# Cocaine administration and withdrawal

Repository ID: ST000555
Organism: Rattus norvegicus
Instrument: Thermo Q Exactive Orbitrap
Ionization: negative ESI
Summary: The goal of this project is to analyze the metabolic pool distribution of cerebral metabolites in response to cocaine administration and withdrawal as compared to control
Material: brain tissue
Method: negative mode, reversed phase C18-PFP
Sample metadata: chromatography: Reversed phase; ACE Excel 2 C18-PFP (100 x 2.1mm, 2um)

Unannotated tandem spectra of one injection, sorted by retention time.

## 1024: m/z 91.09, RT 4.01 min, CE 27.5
- major (>25%): 90.91
- minor (<25%): 89.03	70.93	59.00

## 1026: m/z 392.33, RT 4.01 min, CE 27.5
- major (>25%): 317.20
- minor (<25%): 375.32	374.23	373.21	349.15	348.14	335.16	330.16	318.23	313.15

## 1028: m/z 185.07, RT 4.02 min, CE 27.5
- major (>25%): 185.19	166.97	141.10	89.00
- minor (<25%): 168.19	165.92	163.94	156.97	156.19	152.98	144.90	142.93	142.16	140.08	137.23	135.21	126.19	124.91	123.90	115.17	114.27	113.16	110.95	109.06	101.06	97.10	88.30	68.96

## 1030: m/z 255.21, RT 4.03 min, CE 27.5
- major (>25%): 255.15	240.00	236.89	236.01	211.04	153.93
- minor (<25%): 240.89	239.03	237.94	235.22	233.35	225.11	223.20	212.28	208.12	195.57	194.97	193.25	192.13	190.18	184.32	178.78	165.01	155.27	151.04	136.89	115.18	73.97

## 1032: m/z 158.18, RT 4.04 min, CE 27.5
- major (>25%): 158.15
- minor (<25%): 157.11

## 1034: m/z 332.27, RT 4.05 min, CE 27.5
- major (>25%): 245.07
- minor (<25%): 313.15	289.02	287.01	246.11	212.06	210.95	167.10	119.92

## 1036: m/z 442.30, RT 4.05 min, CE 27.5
- major (>25%): 425.03	424.18	398.29	313.16	146.00	127.95
- minor (<25%): 423.51	420.91	400.96	399.22	397.00	381.22	380.12	353.21	352.42	345.24	319.43	314.17	312.11	296.68	270.45	269.35	248.31	238.09	234.19	203.07	195.88	194.10

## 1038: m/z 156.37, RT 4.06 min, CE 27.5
- major (>25%): 156.45
- minor (<25%): 142.04	139.05	115.15	113.02	87.03	71.01

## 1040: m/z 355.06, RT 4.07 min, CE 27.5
- major (>25%): 311.16	237.05
- minor (<25%): 267.21	193.14

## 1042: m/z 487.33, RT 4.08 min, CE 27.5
- major (>25%): 469.27	468.23	442.30	324.28	323.26	167.03
- minor (<25%): 477.40	470.07	464.65	455.28	444.49	443.20	441.25	427.08	426.32	425.14	413.23	412.31	407.57	396.44	381.27	368.40	362.45	295.13	283.17	257.28	221.22	189.10

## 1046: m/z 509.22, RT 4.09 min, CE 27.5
- major (>25%): 492.29	491.25	389.35
- minor (<25%): 509.33	474.23	473.24	447.18	390.34

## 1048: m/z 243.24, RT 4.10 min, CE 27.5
- major (>25%): 78.86
- minor (<25%): 224.99	198.09

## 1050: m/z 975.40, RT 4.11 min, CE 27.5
- major (>25%): 567.32	487.26
- minor (<25%): 549.30

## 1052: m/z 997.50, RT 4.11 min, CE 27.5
- major (>25%): 589.26	509.28
- minor (<25%): 979.45	590.24	571.32	510.38	491.33

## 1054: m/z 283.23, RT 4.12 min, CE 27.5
- major (>25%): 265.17	221.15
- minor (<25%): 266.19	239.21	222.11

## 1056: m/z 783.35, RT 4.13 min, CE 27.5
- major (>25%): 766.06	765.18	764.50	747.39	738.74	570.36	515.09	487.29
- minor (<25%): 768.59	767.54	752.08	751.26	740.59	732.22	721.03	719.96	711.54	708.06	705.96	702.45	669.12	602.33	588.40	582.01	559.34	526.97	488.34	302.21

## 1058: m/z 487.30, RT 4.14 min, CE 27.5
- major (>25%): 470.00	469.13	468.18	444.26	443.24	441.85	424.99	324.28
- minor (<25%): 477.42	470.86	460.20	456.74	453.24	451.41	433.62	423.89	415.11	399.58	389.31	385.81	380.48	367.31	348.89	326.22	270.12	267.01	255.06	186.93

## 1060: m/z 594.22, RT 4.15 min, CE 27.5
- major (>25%): 577.37	576.30	514.29	496.28
- minor (<25%): 575.26	558.06	550.25	528.38	515.35	497.35	478.40

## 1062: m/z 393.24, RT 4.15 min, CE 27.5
- major (>25%): 313.29
- minor (<25%): 376.26	375.17	374.23	314.27

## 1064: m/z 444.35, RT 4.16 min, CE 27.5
- major (>25%): 426.19	400.32	315.15	145.98	128.03
- minor (<25%): 427.28	401.35	399.59	383.20	382.29	355.24	354.15	338.27	316.20	314.27	299.22	297.35	272.23	271.10	253.25	225.01	194.12	182.13	181.02	147.07	128.99

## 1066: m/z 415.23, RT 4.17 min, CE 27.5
- major (>25%): 372.15	371.14
- minor (<25%): 398.31	397.25	396.22	355.20	338.18

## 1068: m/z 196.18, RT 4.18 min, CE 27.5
- major (>25%): 96.89
- minor (<25%): 178.98	178.05	176.99	165.02	98.99	97.99	79.87

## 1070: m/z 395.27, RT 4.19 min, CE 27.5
- major (>25%): 314.26	313.41
- minor (<25%): 377.26	376.21	316.34	315.30

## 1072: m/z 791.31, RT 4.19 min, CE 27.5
- major (>25%): 776.80	766.72
- minor (<25%): 775.34	774.10	772.88	770.72	767.55	760.65

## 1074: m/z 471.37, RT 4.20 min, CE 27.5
- major (>25%): 453.28	427.38	409.36	397.38	396.30	352.28
- minor (<25%): 462.60	454.27	452.18	438.58	428.32	415.41	414.33	410.40	408.38	391.42	383.57	380.40	365.14	357.24	356.24	353.27	340.29	339.43	334.39	322.39	321.24	295.52

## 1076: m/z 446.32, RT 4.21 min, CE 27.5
- major (>25%): 429.18	428.21	402.30
- minor (<25%): 426.69	424.74	407.14	403.31	401.51	388.22	385.39	384.26	318.27	317.19	316.54	274.24	273.13	271.38	255.19	146.12	127.94

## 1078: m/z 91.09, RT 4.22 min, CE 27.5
- major (>25%): 91.04
- minor (<25%): 88.98	70.95	58.88

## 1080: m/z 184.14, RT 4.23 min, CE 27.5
- major (>25%): 165.01	138.97	89.06
- minor (<25%): 184.14	167.77	166.75	163.02	155.10	153.23	151.02	141.09	140.04	127.19	125.83	125.04	123.07	121.18	114.99	113.86	109.06	102.76	101.07	96.87	91.89	89.90	84.60	71.06	68.95

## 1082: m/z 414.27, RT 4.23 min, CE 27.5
- major (>25%): 397.43	396.19	370.31	352.33	339.27
- minor (<25%): 398.96	383.40	378.24	371.45	369.16	368.50	358.29	357.30	356.22	355.09	353.37	340.37	338.14	335.37	334.24	333.03	323.26	322.26	321.20	295.14	294.12	278.19	277.31

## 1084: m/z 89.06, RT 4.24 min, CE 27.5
- major (>25%): 88.91
- minor (<25%): 87.94

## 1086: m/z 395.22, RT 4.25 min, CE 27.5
- major (>25%): 377.23	376.27	351.21	350.39	315.32	314.32	313.67	265.03
- minor (<25%): 394.88	378.20	374.32	370.19	365.47	363.00	361.50	352.77	352.07	341.13	337.97	332.32	321.81	290.91	273.04	250.91	249.23	210.00	175.97	153.91

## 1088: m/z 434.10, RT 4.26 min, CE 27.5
- major (>25%): 390.23
- minor (<25%): 425.08	422.42	416.19	415.27	405.31	398.24	391.10	388.79	346.25	331.25	314.45	290.12	153.17

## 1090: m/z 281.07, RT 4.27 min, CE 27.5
- major (>25%): 263.15
- minor (<25%): 237.07

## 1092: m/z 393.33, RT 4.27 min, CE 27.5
- major (>25%): 314.18	313.25
- minor (<25%): 376.09	374.96	365.05	362.35	353.39	349.94	348.76	318.18	305.13	275.18	154.08

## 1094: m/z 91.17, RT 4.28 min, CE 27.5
- major (>25%): 90.92
- minor (<25%): 88.97	71.01	58.98

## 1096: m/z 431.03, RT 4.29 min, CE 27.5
- major (>25%): 413.06	412.16	388.17	387.08	304.14	162.07	159.84
- minor (<25%): 414.09	408.88	407.90	400.39	398.84	398.12	391.30	389.20	386.19	384.81	368.21	361.98	343.25	335.04	311.23	306.09	305.00	261.31	244.16	219.28	161.01

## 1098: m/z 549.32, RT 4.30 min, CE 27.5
- major (>25%): 531.30	487.41	464.39	463.35
- minor (<25%): 532.47	518.26	506.47	505.42	504.31	488.49	460.16	415.36	386.39	343.38	305.22	233.18

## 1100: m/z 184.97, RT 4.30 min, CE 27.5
- major (>25%): 185.05	167.08	141.05	140.18	88.93
- minor (<25%): 169.04	166.43	164.14	154.95	153.96	152.98	143.96	138.98	136.10	125.79	124.88	122.82	115.13	114.52	112.95	109.16	96.91	92.00	85.13	83.28	69.04	63.99	57.85

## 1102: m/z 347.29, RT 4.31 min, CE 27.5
- major (>25%): 302.32	301.29
- minor (<25%): 337.91	329.96	329.18	323.96	303.89	286.40	285.30

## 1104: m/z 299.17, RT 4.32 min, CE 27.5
- major (>25%): 281.20	255.23	224.15
- minor (<25%): 284.15	283.05	282.06	280.18	277.94	273.11	271.68	267.32	266.12	256.11	254.01	238.05	237.20	228.94	225.17	212.83	211.19	199.29	185.20	173.24	144.93	143.05	131.10	113.00	87.90

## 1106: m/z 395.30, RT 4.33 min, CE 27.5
- major (>25%): 378.14	377.18	376.04	352.27	351.05	350.17
- minor (<25%): 393.10	385.80	380.13	373.02	372.42	368.07	364.24	362.42	361.02	348.07	335.21	326.99	323.07	315.63	313.15	305.19	289.02	288.11	265.11	236.99	176.15	167.09

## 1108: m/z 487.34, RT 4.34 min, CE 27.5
- major (>25%): 469.55	468.23	455.67	444.21	443.10	442.18	441.52	387.85	361.22	345.31
- minor (<25%): 477.87	477.18	470.42	464.07	460.87	454.74	451.11	448.52	427.51	412.30	402.36	384.03	383.37	382.22	379.16	362.91	362.10	289.12

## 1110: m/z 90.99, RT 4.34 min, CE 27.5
- major (>25%): 90.84
- minor (<25%): 88.92	75.07	70.88	60.90	59.00

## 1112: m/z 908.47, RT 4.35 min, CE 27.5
- major (>25%): 893.97	891.54	885.88	879.32	877.73	876.28	875.36	874.59	864.21	863.15	854.80	846.80	797.78	764.85	744.97	658.64	605.39	512.50	485.66	477.53
- minor (<25%): 890.19	865.29	845.47	824.04	821.32	804.91	798.89	588.40

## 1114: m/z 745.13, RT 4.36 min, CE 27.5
- major (>25%): 735.20
- minor (<25%): 734.55	733.41	709.66	704.08	703.44	699.67	697.61	696.83	674.95	630.82	620.15

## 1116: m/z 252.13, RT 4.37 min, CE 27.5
- major (>25%): 125.95
- minor (<25%): 242.67	235.00	233.93	224.02	209.12	208.09	206.91	189.96	177.25	167.19	153.07	146.89	127.00	97.99	82.06

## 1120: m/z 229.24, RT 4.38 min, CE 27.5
- major (>25%): 111.02
- minor (<25%): 211.17	200.94	189.02	188.29	186.05	184.90	183.83	173.09	167.16	154.96	112.04

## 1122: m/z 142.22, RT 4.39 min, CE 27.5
- major (>25%): 142.17
- minor (<25%): 126.98	125.01	122.86	114.06	112.90	110.95	102.81	101.04	98.96	70.90	57.99

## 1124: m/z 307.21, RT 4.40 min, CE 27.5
- major (>25%): 261.17	259.13
- minor (<25%): 290.05	289.17	280.20	279.07	264.22	262.95	262.14	260.18	257.25	245.25	239.28	233.14	231.26	207.14

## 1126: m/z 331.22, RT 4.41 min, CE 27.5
- major (>25%): 313.17	287.21	269.10	243.16
- minor (<25%): 314.29	295.26	288.17	270.15	253.07	251.12	244.34	213.07	209.10	199.24	189.14	177.21	163.02	161.96

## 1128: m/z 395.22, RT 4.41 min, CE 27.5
- major (>25%): 378.23	377.23	376.13	369.01	363.54	362.09	352.41	351.09	350.21	315.13	251.09
- minor (<25%): 366.90	359.25	354.38	334.55	327.27	323.25	320.10	317.79	316.42	275.32	263.10	256.84	238.91	238.20	222.97	168.88	147.24
